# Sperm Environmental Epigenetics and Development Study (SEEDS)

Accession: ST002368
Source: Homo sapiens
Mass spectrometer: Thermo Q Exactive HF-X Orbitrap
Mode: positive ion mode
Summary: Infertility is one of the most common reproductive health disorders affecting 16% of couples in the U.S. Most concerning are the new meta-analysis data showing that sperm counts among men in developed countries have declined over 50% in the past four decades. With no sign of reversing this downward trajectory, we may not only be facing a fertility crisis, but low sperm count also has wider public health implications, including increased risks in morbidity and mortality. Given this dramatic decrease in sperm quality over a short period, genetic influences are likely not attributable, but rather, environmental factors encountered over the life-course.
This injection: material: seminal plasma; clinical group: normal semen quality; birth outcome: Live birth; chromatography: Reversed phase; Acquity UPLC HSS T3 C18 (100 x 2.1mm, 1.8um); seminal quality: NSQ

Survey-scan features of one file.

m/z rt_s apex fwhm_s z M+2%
161.0962 678 8.7e5 11 - -
221.1511 680 1.1e6 5 - -
245.0784 681 1.9e7 6 1 -
239.1617 681 1.2e7 8 1 -
149.0232 681 5.0e6 6 - -
177.0547 681 3.3e6 5 - -
163.0390 681 2.4e6 6 - -
223.0963 681 2.2e6 9 - -
181.0495 681 1.7e6 6 - -
217.1798 681 1.2e6 6 - -
291.1953 683 2.1e7 6 1 -
309.2059 683 1.7e7 6 - -
397.1897 683 5.0e6 8 - -
247.1692 683 4.4e6 8 - -
129.0700 683 3.7e6 5 - -
131.0857 683 2.8e6 5 - -
440.2465 683 2.8e6 6 - -
227.1793 683 2.1e6 8 - -
255.1742 683 2.0e6 8 - -
149.0104 683 1.8e6 9 - -
105.0700 683 1.6e6 11 - -
143.0856 683 1.6e6 8 - -
145.1013 683 1.2e6 14 - -
458.2572 683 1.2e6 5 - -
157.1013 683 1.2e6 6 - -
175.1118 683 1.1e6 6 - -
237.1849 683 9.3e5 9 - -
421.2560 684 3.3e6 5 - -
436.3057 686 1.0e6 5 - -
443.2039 687 2.2e7 6 1 -
385.2005 687 8.0e6 6 - -
255.1565 689 8.0e6 6 - -
223.1304 689 4.7e6 6 - -
215.1642 689 3.1e6 6 - -
237.1459 689 1.3e6 6 - -
434.2901 689 1.3e6 10 - -
196.0029 691 2.4e7 64 - -
151.0053 691 2.0e7 13 - -
118.9791 691 2.0e7 25 - -
134.1176 691 1.7e7 42 - -
132.9583 691 1.1e7 41 - -
134.9965 691 8.1e6 36 - -
127.0347 691 6.3e6 108 - -
154.9558 691 3.3e6 83 - -
227.9747 691 9.7e5 176 - -
183.1380 691 9.6e5 8 - -
373.1985 695 1.7e7 11 - -
333.2058 695 7.4e6 11 1 -
315.1954 695 6.7e6 11 - -
401.2298 695 6.4e6 8 1 -
297.1848 695 4.8e6 9 - -
361.2372 695 3.4e6 8 - -
343.2267 695 1.7e6 8 - -
113.0598 695 1.1e6 8 - -
180.1360 697 1.9e7 6 - -
387.2159 697 2.0e6 6 - -
145.0496 697 1.2e6 24 - -
263.1640 700 4.0e6 8 - -
374.2018 700 3.8e6 11 - -
120.9794 703 1.8e7 50 - -
168.9804 703 1.5e7 50 - -
84.9597 703 8.6e6 86 - -
260.0008 703 1.0e6 244 - -
134.1176 705 1.6e7 14 - -
161.0122 705 3.0e6 93 - -
241.1410 705 1.5e6 6 - -
223.0959 705 1.0e6 10 - -
395.2404 705 8.9e5 10 - -
151.0053 706 2.0e7 11 - -
235.1304 708 3.1e6 6 - -
267.1565 708 3.0e6 8 - -
227.1641 708 1.5e6 6 - -
375.2141 710 2.6e7 6 1 -
299.2004 710 1.1e7 6 1 -
275.2004 710 3.3e6 5 - -
391.1791 710 2.6e6 5 - -
331.2266 710 1.3e6 8 - -
351.2145 710 1.2e6 11 - -
301.2160 711 9.5e6 5 - -
319.2267 711 3.0e6 5 - -
237.1460 711 2.2e6 15 - -
172.1697 711 2.0e6 4 - -
393.2247 711 1.5e6 12 - -
110.0598 711 1.2e6 8 - -
223.1668 711 1.1e6 8 - -
379.2454 713 9.0e6 8 - -
243.1955 713 8.7e6 6 - -
303.2317 713 7.5e6 4 - -
95.0856 713 6.3e6 6 - -
175.1482 713 5.0e6 6 - -
193.1588 713 4.9e6 6 - -
109.1013 713 4.7e6 6 - -
312.1481 713 3.8e6 6 - -
211.1693 713 3.8e6 6 - -
268.1882 713 3.1e6 6 - -
91.0543 713 1.7e6 11 - -
211.1305 713 1.4e6 8 - -
116.9840 713 1.3e6 11 - -
145.0497 713 1.2e6 99 - -
123.1169 713 1.1e6 22 - -
133.1013 713 9.2e5 6 - -
163.9767 716 2.3e7 32 - -
151.0053 716 2.0e7 25 - -
120.9795 717 1.8e7 11 - -
301.0752 717 2.6e6 5 - -
193.0385 717 2.2e6 93 - -
373.1985 719 7.9e6 6 1 -
333.2059 719 4.1e6 6 1 -
315.1954 719 2.7e6 8 - -
450.3215 719 2.5e6 9 - -
317.2110 720 1.5e7 6 1 -
335.2215 720 1.2e7 6 1 -
299.2004 720 9.2e6 6 1 -
391.1791 720 2.8e6 6 - -
281.1899 720 1.3e6 5 - -
423.2054 720 1.1e6 11 - -
271.2055 720 1.1e6 6 - -
397.1962 720 1.0e6 5 - -
409.1520 720 9.1e5 8 - -
173.0289 722 1.4e7 24 - -
247.1303 722 1.5e6 6 - -
80.9479 723 1.3e6 80 - -
134.1176 725 1.8e7 18 - -
183.0805 725 9.0e6 5 - -
448.3058 725 2.8e6 9 1 -
118.9791 727 1.9e7 8 - -
331.1884 727 2.4e6 6 - -
301.2160 728 1.8e7 5 1 -
337.2371 728 1.8e7 5 - -
319.2266 728 1.5e7 5 1 -
393.1947 728 3.8e6 3 - -
422.1730 728 1.4e6 7 - -
239.1252 730 1.0e6 13 - -
271.2054 732 2.3e7 5 - -
289.2160 732 2.3e7 5 - -
265.2160 732 2.0e7 5 - -
331.2265 732 1.9e7 5 - -
245.1899 732 1.7e7 5 - -
215.1430 732 1.7e7 5 - -
423.2052 732 1.6e7 5 1 -
391.1790 732 1.6e7 5 1 -
257.1898 732 1.5e7 5 - -
370.2586 732 1.4e7 5 - -
263.2004 732 1.3e7 5 - -
291.1953 732 1.3e7 5 - -
201.1274 732 1.1e7 5 - -
273.1847 732 1.1e7 5 1 -
397.1960 732 1.1e7 5 - -
91.0543 732 8.7e6 5 - -
207.1015 732 8.3e6 5 - -
420.1592 732 7.3e6 5 - -
131.0856 732 6.9e6 5 - -
275.2004 732 6.7e6 5 - -
388.1329 732 6.6e6 5 - -
145.1012 732 6.2e6 5 - -
105.0699 732 6.2e6 5 - -
227.1793 732 6.2e6 8 - -
255.1742 732 6.0e6 8 - -
129.0699 732 5.5e6 8 - -
161.0961 732 5.3e6 5 - -
117.0699 732 5.0e6 5 - -
203.1066 732 4.7e6 8 - -
409.1517 732 4.7e6 5 - -
187.1118 732 4.2e6 5 - -
151.1118 732 4.1e6 5 - -
437.1846 732 3.6e6 5 - -
203.1430 732 3.4e6 5 - -
407.1514 732 3.3e6 5 - -
119.0856 732 3.2e6 5 - -
225.1119 732 3.2e6 7 - -
173.1325 732 3.2e6 3 - -
140.0683 732 3.0e6 5 - -
133.1013 732 2.8e6 5 - -
149.0962 732 2.8e6 5 - -
159.1169 732 2.8e6 3 - -
167.1067 732 2.7e6 5 - -
94.0414 732 2.5e6 5 - -
107.0492 732 2.4e6 5 - -
109.0649 732 2.2e6 5 - -
121.1012 732 2.1e6 5 - -
371.1828 732 2.1e6 7 - -
147.1169 732 2.0e6 5 - -
175.1118 732 2.0e6 3 - -
93.0699 732 2.0e6 5 - -
385.1984 732 1.9e6 5 - -
191.1066 732 1.9e6 5 - -
107.0856 732 1.9e6 5 - -
223.1676 732 1.8e6 13 - -
219.1378 732 1.7e6 5 - -
357.2031 732 1.6e6 4 - -
121.0649 732 1.5e6 5 - -
387.2139 732 1.5e6 6 - -
135.1169 732 1.4e6 5 - -
411.1656 732 1.4e6 8 - -
193.1200 732 1.3e6 6 - -
163.1118 732 1.2e6 7 - -
235.1688 732 1.0e6 10 - -
163.0754 732 9.3e5 8 - -
95.0492 732 9.2e5 7 - -
378.2329 733 4.7e6 5 - -
